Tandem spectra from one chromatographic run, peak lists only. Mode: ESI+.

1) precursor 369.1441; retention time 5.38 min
[117.0321,12.4], [145.0277,75.0], [146.0339,9.9], [149.0593,10.0], [161.0586,13.4], [177.0538,100.0], [178.0561,9.2], [225.0882,11.0], [253.0861,27.0], [285.1086,18.6]

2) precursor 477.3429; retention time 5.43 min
[133.1030,5.2], [141.0658,100.0], [142.0734,7.8], [149.0963,7.9], [150.0988,5.2], [215.1064,6.3], [337.2061,6.0], [417.3177,6.9], [418.3158,9.4], [475.2959,9.9]

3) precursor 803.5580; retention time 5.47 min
[110.0701,8.1], [120.0784,12.6], [129.1039,18.1], [159.0899,12.7], [201.1259,8.1], [207.1081,8.1], [410.1732,8.4], [413.2661,100.0], [414.2690,18.3], [435.2383,8.4]

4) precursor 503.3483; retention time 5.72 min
[163.1450,19.9], [173.1329,22.2], [175.1460,25.9], [177.1585,13.7], [189.1601,16.1], [191.1411,15.7], [201.1645,19.1], [203.1789,100.0], [204.1834,22.9], [207.1384,15.9]

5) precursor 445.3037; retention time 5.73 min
[121.0624,30.1], [165.1272,33.1], [173.0959,35.7], [227.1429,41.9], [265.1575,31.8], [283.1683,30.4], [331.2270,42.2], [409.2721,58.4], [427.2833,100.0], [428.2878,37.9]

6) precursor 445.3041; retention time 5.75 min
[173.0954,29.6], [181.1216,24.9], [227.1436,30.0], [265.1590,29.5], [301.1805,28.1], [331.2272,28.0], [391.2632,25.9], [409.2737,50.6], [427.2843,100.0], [428.2879,26.4]

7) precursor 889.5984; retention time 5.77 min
[295.2132,5.4], [313.2148,5.9], [331.2268,19.0], [332.2302,4.2], [427.2856,15.5], [437.1901,3.7], [445.1935,4.2], [445.2945,100.0], [446.2958,27.6], [447.3052,6.2]

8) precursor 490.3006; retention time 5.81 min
[104.1057,34.3], [146.9820,33.2], [178.0481,5.7], [184.0736,7.7], [196.0636,5.9], [240.0997,6.1], [285.2421,35.5], [286.2447,9.8], [431.2180,100.0], [432.2217,24.2]

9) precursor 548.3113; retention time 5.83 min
[104.1076,47.7], [176.0305,24.4], [331.2180,22.5], [431.2176,100.0], [490.2655,22.8], [493.9831,23.6], [494.0089,37.7], [512.2661,34.5], [530.2928,93.1], [531.2873,38.7]

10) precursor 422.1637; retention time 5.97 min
[242.1068,9.1], [256.1220,10.8], [257.1367,4.4], [270.1400,100.0], [271.1425,14.6], [284.1555,27.0], [285.1599,4.9], [342.1604,9.3], [343.1656,5.6], [344.1772,11.6]

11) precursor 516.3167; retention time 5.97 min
[86.0944,3.8], [104.1061,15.9], [124.9992,3.3], [146.9804,7.3], [184.0732,100.0], [185.0772,3.2], [311.2565,9.7], [335.2568,2.7], [457.2417,2.8], [500.3085,3.8]

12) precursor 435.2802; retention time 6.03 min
[95.0880,11.3], [107.0842,20.9], [109.1024,14.4], [147.0397,13.0], [161.0079,10.3], [201.1628,11.3], [295.1495,27.3], [333.2385,100.0], [357.2451,29.6], [375.2546,40.2]

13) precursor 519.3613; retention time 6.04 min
[104.1037,11.6], [141.0645,25.7], [184.0739,100.0], [185.0742,10.9], [252.2717,12.1], [264.2659,42.4], [449.2578,23.8], [467.2734,16.0], [517.3433,10.1], [517.3798,9.7]

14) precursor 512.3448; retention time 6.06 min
[86.0972,3.1], [104.1053,15.4], [124.9997,8.0], [144.0814,3.7], [184.0727,100.0], [185.0737,8.3], [431.2418,3.3], [449.2613,4.1], [473.1996,3.3], [494.3242,4.0]

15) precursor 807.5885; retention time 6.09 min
[357.2794,3.8], [413.2677,3.3], [415.2824,100.0], [416.2856,26.6], [417.2900,4.3], [433.2931,12.6], [434.2945,2.9]

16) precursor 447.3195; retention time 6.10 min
[133.1005,25.4], [145.0988,27.5], [147.1162,24.7], [173.1333,28.6], [187.1473,51.8], [279.2094,25.9], [297.2211,54.5], [315.2340,100.0], [411.2884,74.8], [429.3008,66.7]

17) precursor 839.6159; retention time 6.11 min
[297.2216,8.4], [315.2326,12.4], [333.2456,9.3], [357.2816,6.4], [377.2708,11.8], [411.2919,9.2], [429.3004,21.3], [447.2574,6.5], [447.3129,100.0], [448.3100,27.8]

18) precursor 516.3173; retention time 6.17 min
[104.1056,32.7], [125.0010,3.4], [146.9816,26.7], [184.0736,24.9], [311.2594,30.1], [312.2607,4.3], [413.2113,4.2], [457.2336,100.0], [458.2360,22.4], [516.3098,5.1]

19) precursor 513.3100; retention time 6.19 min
[104.1062,63.4], [137.1053,13.9], [144.0778,10.6], [146.9803,29.0], [184.0746,10.0], [218.0790,9.7], [311.2601,31.3], [447.1836,10.6], [457.2319,100.0], [476.3095,12.1]

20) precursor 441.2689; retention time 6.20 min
[85.0243,8.2], [98.9842,26.2], [119.0843,7.2], [149.0987,6.0], [155.0087,60.3], [156.0151,6.4], [165.0899,7.6], [268.2628,22.3], [299.2571,100.0], [300.2612,26.3]

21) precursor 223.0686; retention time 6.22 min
[169.0343,13.4], [190.9666,13.7], [190.9967,51.7], [192.9888,16.7], [196.9703,15.6], [207.0314,31.1], [208.0339,18.7], [208.9845,14.6], [209.0142,100.0]

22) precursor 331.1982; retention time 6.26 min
[173.0590,22.7], [191.1070,22.3], [197.0938,23.6], [215.1063,100.0], [216.1087,13.9], [217.1251,16.5], [225.1307,25.9], [243.1390,25.3], [267.1754,25.2], [285.1873,35.0]

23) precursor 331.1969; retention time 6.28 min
[173.0597,21.5], [191.1064,29.3], [197.0955,26.2], [215.1067,100.0], [216.1101,16.2], [225.1272,35.4], [229.1225,19.5], [243.1386,26.5], [267.1735,29.0], [285.1851,43.5]

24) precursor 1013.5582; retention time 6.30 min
[307.1689,2.3], [353.1724,100.0], [354.1749,19.8], [355.1817,3.3], [371.1856,11.1], [372.1885,2.2], [394.2008,2.1], [683.3550,2.1]

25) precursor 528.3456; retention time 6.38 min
[107.0860,20.5], [211.1484,17.7], [215.1807,32.4], [229.1572,30.8], [229.1936,23.5], [236.0939,50.3], [321.2577,36.9], [339.2680,71.8], [492.3104,100.0], [493.3107,39.3]

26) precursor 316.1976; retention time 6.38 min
[109.0620,14.8], [112.0780,8.3], [135.0423,100.0], [136.0508,12.9], [137.0997,6.0], [149.0259,7.8], [163.0428,8.8], [168.1395,10.2], [213.0884,7.3], [231.1027,6.1]

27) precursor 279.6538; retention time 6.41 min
[104.1043,16.6], [124.9987,53.4], [146.9960,13.4], [172.9528,18.1], [181.0286,27.7], [184.0732,100.0], [190.9619,46.4], [198.9676,18.5], [216.9775,33.6], [240.1018,20.3]

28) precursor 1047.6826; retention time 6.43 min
[184.0726,100.0], [185.0759,5.2], [502.3300,2.4], [520.3405,46.0], [521.3458,10.0]

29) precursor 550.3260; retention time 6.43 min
[145.1001,6.3], [147.1167,6.2], [184.0719,45.6], [240.0937,5.9], [522.2827,6.1], [532.2374,4.8], [532.3055,100.0], [533.3110,25.2], [546.2249,7.4], [548.2749,7.8]

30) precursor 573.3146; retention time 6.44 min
[98.9839,5.5], [109.1021,2.1], [155.0113,13.9], [173.0220,3.0], [239.2378,4.1], [261.0384,3.7], [313.2737,100.0], [314.2766,16.0], [315.2807,3.1], [335.0724,2.9]

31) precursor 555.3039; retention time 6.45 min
[98.9831,13.5], [109.0987,8.6], [155.0089,100.0], [184.0726,9.6], [239.2402,9.0], [313.2767,31.2], [314.2710,16.2], [317.0651,9.1], [393.2510,5.3], [552.3179,6.7]

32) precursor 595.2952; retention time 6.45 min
[176.9936,22.2], [195.0043,12.5], [203.0536,15.2], [265.0075,49.6], [283.0192,100.0], [313.2751,80.6], [314.2761,32.1], [357.0598,11.6], [415.2207,48.2], [433.2315,24.8]

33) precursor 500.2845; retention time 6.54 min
[120.9644,5.4], [195.0026,17.1], [337.2141,5.4], [337.2739,21.1], [338.2783,8.4], [439.2234,14.6], [457.1613,5.1], [457.2319,100.0], [458.2360,12.7], [473.1942,22.9]

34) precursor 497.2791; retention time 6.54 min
[184.0739,58.9], [185.0755,11.7], [195.0054,15.1], [337.2105,10.4], [337.2735,40.2], [439.2239,19.7], [455.1845,15.8], [457.2328,100.0], [473.2001,62.4], [474.2007,14.5]

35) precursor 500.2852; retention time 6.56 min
[195.0015,25.4], [203.1817,10.8], [330.2811,11.8], [337.2748,39.5], [338.2756,11.2], [361.2746,41.8], [439.2352,12.1], [457.2329,100.0], [458.2362,20.7], [473.1936,20.7]

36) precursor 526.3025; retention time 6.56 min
[91.0532,26.5], [107.0839,16.5], [119.0852,16.2], [131.0823,16.5], [147.1117,15.1], [354.2816,28.7], [385.2740,100.0], [386.2750,19.7], [481.2305,43.2], [482.2415,17.5]

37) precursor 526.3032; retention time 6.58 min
[119.0838,43.7], [131.0848,22.2], [133.0992,22.1], [145.1022,35.0], [195.0034,19.8], [354.2811,34.9], [385.2803,100.0], [386.2773,29.2], [481.2350,78.0], [482.2445,20.4]

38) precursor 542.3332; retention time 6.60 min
[104.1059,27.5], [105.1088,2.2], [146.9810,21.2], [184.0729,7.0], [337.2737,13.9], [338.2777,3.6], [439.2216,3.1], [483.2489,100.0], [484.2507,25.1], [485.2556,3.2]

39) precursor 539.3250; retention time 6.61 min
[104.1059,37.1], [146.9808,17.3], [184.0725,7.4], [240.0990,4.0], [337.2045,7.2], [337.2738,16.1], [473.1982,9.3], [483.2481,100.0], [484.2523,6.1], [502.3288,9.4]

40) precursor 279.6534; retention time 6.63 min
[104.1057,45.6], [125.0004,20.3], [136.9294,20.7], [149.0128,26.2], [172.9514,20.6], [184.0731,100.0], [190.9634,40.8], [198.9684,24.5], [216.9785,59.3], [228.9790,24.6]

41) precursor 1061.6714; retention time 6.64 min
[104.1058,38.8], [184.0730,23.0], [483.2489,40.3], [484.2528,10.4], [520.3402,51.9], [521.3430,10.3], [542.3217,100.0], [543.3251,26.1], [544.3396,47.7], [545.3423,11.3]

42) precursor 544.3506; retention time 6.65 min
[86.0954,2.4], [104.1057,18.1], [124.9987,5.2], [146.9810,2.6], [184.0727,100.0], [185.0760,5.8], [258.1102,2.3], [483.2487,10.2], [484.2517,3.1], [526.3294,3.4]

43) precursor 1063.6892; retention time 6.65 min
[104.1059,30.0], [184.0729,47.9], [483.2476,15.5], [502.3271,5.6], [520.3395,100.0], [521.3426,25.0], [542.3215,29.4], [543.3258,9.6], [544.3388,97.6], [545.3427,25.5]

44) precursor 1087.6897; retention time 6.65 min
[104.1058,29.6], [184.0731,37.8], [483.2484,12.2], [507.2462,12.2], [520.3395,24.3], [542.3213,23.1], [544.3391,100.0], [545.3428,29.6], [566.3209,20.0], [568.3372,17.7]

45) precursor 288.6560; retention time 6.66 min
[104.1064,46.7], [184.0717,100.0], [190.9617,20.1], [214.9434,39.1], [216.9754,27.6], [223.9997,14.1], [228.9824,20.6], [231.9293,19.0], [256.0062,35.6], [272.9955,17.1]

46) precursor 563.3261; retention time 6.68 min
[104.1060,46.8], [146.9805,15.2], [184.0730,16.6], [343.1979,9.0], [361.2729,5.1], [463.2221,5.0], [497.1959,6.4], [507.2493,100.0], [508.2470,6.7], [526.3316,5.2]

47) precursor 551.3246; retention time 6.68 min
[86.0936,19.8], [104.1064,100.0], [181.0271,16.2], [184.0719,45.7], [240.0983,16.1], [337.2082,21.7], [343.1965,25.4], [361.1984,14.4], [497.1983,17.2], [526.3279,17.6]

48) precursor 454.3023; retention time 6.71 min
[98.9831,4.8], [109.1005,3.7], [155.0099,15.0], [163.1477,5.0], [187.1450,4.3], [239.2324,4.1], [257.2458,10.2], [282.2725,10.7], [313.2744,100.0], [314.2738,20.3]

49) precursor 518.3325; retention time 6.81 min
[86.0957,8.7], [104.1057,18.0], [146.9807,81.5], [184.0722,84.3], [240.0990,6.4], [257.2456,8.7], [313.2737,100.0], [314.2758,18.7], [459.2494,45.8], [460.2545,10.3]

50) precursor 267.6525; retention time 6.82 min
[98.9835,18.4], [104.1079,21.4], [124.9984,36.6], [136.9294,21.2], [154.9434,19.3], [172.9533,24.3], [184.0737,100.0], [190.9626,50.1], [216.9775,57.2], [240.0994,16.1]

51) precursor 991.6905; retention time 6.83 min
[184.0731,100.0], [185.0764,5.1], [496.3401,40.2], [497.3430,10.9]

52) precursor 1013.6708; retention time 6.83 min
[104.1046,5.0], [146.9802,10.4], [184.0738,20.8], [313.2726,4.0], [459.2492,38.4], [460.2512,8.9], [496.3421,7.8], [518.3211,100.0], [519.3256,25.9], [520.3340,12.2]

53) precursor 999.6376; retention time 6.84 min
[184.0738,50.5], [187.1466,37.3], [201.1628,32.5], [235.1332,40.9], [391.3011,31.2], [437.3032,100.0], [438.3085,34.4], [459.2495,28.8], [496.3373,24.1], [518.3185,53.2]

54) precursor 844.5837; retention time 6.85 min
[86.0965,2.8], [104.1055,8.2], [146.9805,41.7], [184.0734,6.5], [313.2733,23.1], [459.2470,77.5], [460.2496,12.1], [461.2637,3.7], [518.3208,100.0], [519.3255,23.7]

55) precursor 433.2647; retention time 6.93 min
[105.0724,42.4], [165.0940,52.9], [184.0727,59.6], [240.0972,50.5], [273.2232,33.3], [289.9401,28.6], [331.2311,100.0], [355.2237,50.5], [363.2249,30.6], [373.1764,43.8]

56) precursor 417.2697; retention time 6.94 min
[113.0609,13.9], [119.0858,15.3], [125.0165,20.9], [221.0231,14.2], [257.1348,14.7], [281.1160,21.3], [315.2317,100.0], [323.1305,14.1], [349.2401,15.1], [357.2420,22.8]

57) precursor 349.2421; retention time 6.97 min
[98.9741,100.0], [102.9678,33.7], [103.0110,28.2], [116.9861,83.9], [134.9963,76.5], [153.0049,37.3], [283.1512,40.3], [306.1873,41.1], [308.1560,40.9], [325.1676,27.3]

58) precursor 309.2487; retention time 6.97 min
[79.0504,17.3], [81.0687,35.5], [91.0537,46.3], [93.0696,67.6], [95.0841,100.0], [105.0692,42.8], [107.0842,51.3], [109.1008,45.7], [119.0862,15.0], [121.0981,24.2]

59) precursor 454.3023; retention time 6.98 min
[98.9823,2.2], [155.0113,2.6], [239.2374,3.4], [282.2790,22.0], [283.2827,3.8], [313.2734,100.0], [314.2771,18.9], [315.2806,2.2]

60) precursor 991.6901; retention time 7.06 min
[104.1058,8.1], [184.0729,18.8], [478.3292,5.1], [496.3400,100.0], [497.3434,25.5], [498.3457,3.6]

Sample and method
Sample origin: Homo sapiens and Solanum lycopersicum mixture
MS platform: maXis
Preparation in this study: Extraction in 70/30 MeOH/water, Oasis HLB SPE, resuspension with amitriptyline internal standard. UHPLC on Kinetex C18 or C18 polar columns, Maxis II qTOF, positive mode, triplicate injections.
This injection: material: mixture of human serum (NIST SRM 1950), human fecal extracts and tomato seedling extract; extract: 70/30 methanol/water, SPE Oasis HLB; serum percent: 75
Project: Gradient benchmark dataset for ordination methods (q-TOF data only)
